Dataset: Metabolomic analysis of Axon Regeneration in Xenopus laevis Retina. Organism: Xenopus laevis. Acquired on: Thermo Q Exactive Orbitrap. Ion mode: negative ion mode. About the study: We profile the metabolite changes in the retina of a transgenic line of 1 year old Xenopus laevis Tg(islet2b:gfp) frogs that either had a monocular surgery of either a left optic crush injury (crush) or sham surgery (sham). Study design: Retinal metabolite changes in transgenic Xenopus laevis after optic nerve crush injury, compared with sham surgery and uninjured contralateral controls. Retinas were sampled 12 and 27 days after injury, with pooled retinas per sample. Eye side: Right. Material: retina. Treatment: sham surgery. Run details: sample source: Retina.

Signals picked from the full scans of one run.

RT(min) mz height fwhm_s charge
2.10 68.9944 5.6e4 26 -
2.10 194.9882 4.7e4 17 -
2.10 594.3227 3.1e4 18 1
2.10 121.0033 1.3e4 19 -
2.10 180.9888 1.2e4 24 -
2.10 387.0784 1.1e4 13 -
2.10 152.9246 9.3e3 21 -
2.10 245.9888 7.6e3 22 -
2.10 436.0720 7.0e3 10 -
2.10 252.1089 7.0e3 20 -
2.10 432.0967 6.4e3 9 -
2.10 288.0880 6.3e3 4 -
2.10 498.2803 6.2e3 19 -
2.10 484.2645 6.1e3 14 -
2.12 82.9529 8.0e4 7 -
2.12 193.8152 6.5e4 12 -
2.12 105.9593 5.6e4 12 -
2.12 191.0000 5.0e4 12 1
2.12 93.0067 4.5e4 7 -
2.12 107.9927 3.0e4 4 -
2.12 91.0038 2.8e4 7 -
2.12 196.8110 2.7e4 13 -
2.12 222.0802 2.0e4 13 -
2.12 102.9557 1.8e4 4 -
2.12 91.0045 1.6e4 5 -
2.12 200.8051 1.6e4 12 -
2.12 203.7987 1.1e4 7 -
2.12 219.0906 1.1e4 17 -
2.12 166.0039 9.8e3 19 -
2.12 209.0614 8.9e3 14 -
2.12 222.8112 6.5e3 6 -
2.12 238.8583 6.2e3 14 -
2.12 92.9268 5.9e3 5 -
2.14 345.1838 5.1e4 13 -
2.14 92.0061 4.5e4 10 -
2.14 186.0014 2.8e4 13 -
2.14 321.1031 1.1e4 13 -
2.14 165.9023 8.7e3 25 -
2.14 172.0956 5.9e3 9 -
2.16 126.9349 1.5e4 18 -
2.16 121.9121 1.0e4 25 -
2.17 179.8618 1.4e4 17 -
2.17 160.8670 8.3e3 12 -
2.21 386.0750 9.5e4 6 -
2.21 159.8686 9.4e4 4 -
2.21 180.8991 7.7e4 4 -
2.21 258.0468 6.1e4 6 1
2.21 224.8035 5.3e4 5 -
2.21 142.8957 5.3e4 20 -
2.21 135.9700 4.3e4 7 -
2.21 176.8167 4.3e4 4 -
2.21 125.8981 4.1e4 17 -
2.21 336.0782 4.1e4 6 -
2.21 244.8069 4.1e4 18 -
2.21 138.0046 4.1e4 6 -
2.21 118.0036 3.5e4 6 -
2.21 260.1407 3.4e4 19 1
2.21 91.0040 3.3e4 6 -
2.21 418.0813 3.2e4 5 1
2.21 146.9378 3.1e4 4 -
2.21 132.8695 3.0e4 15 -
2.21 392.1927 2.9e4 18 -
2.21 107.9927 2.6e4 12 -
2.21 214.8797 2.4e4 4 -
2.21 246.1249 2.3e4 19 -
2.21 248.9606 2.2e4 4 -
2.21 352.0730 2.1e4 6 -
2.21 161.8417 2.1e4 4 -
2.21 218.8169 2.0e4 6 -
2.21 220.8140 1.9e4 6 -
2.21 144.8927 1.8e4 22 -
2.21 257.8195 1.8e4 4 -
2.21 231.0710 1.7e4 5 -
2.21 98.9056 1.7e4 19 -
2.21 255.8223 1.7e4 4 -
2.21 257.0531 1.7e4 5 -
2.21 229.7909 1.3e4 17 -
2.21 118.0136 1.3e4 4 -
2.21 264.1357 1.3e4 5 -
2.21 188.9327 1.3e4 6 -
2.21 126.8800 1.3e4 6 -
2.21 102.9557 1.3e4 5 -
2.21 230.7663 1.2e4 4 -
2.21 433.2363 1.2e4 5 -
2.21 263.1152 1.0e4 5 -
2.21 91.0046 1.0e4 5 -
2.21 248.8872 1.0e4 4 -
2.21 368.0844 9.9e3 6 -
2.21 180.8117 9.9e3 18 -
2.21 108.9345 9.7e3 20 -
2.21 174.0878 9.3e3 13 -
2.21 238.8582 8.6e3 5 -
2.21 224.8268 8.6e3 5 -
2.21 419.2208 8.2e3 5 -
2.21 318.0875 8.2e3 19 -
2.21 308.1716 8.0e3 10 -
2.21 207.9183 7.5e3 4 -
2.21 222.8037 7.2e3 25 -
2.21 220.1001 7.2e3 6 -
2.21 197.8894 7.1e3 9 -
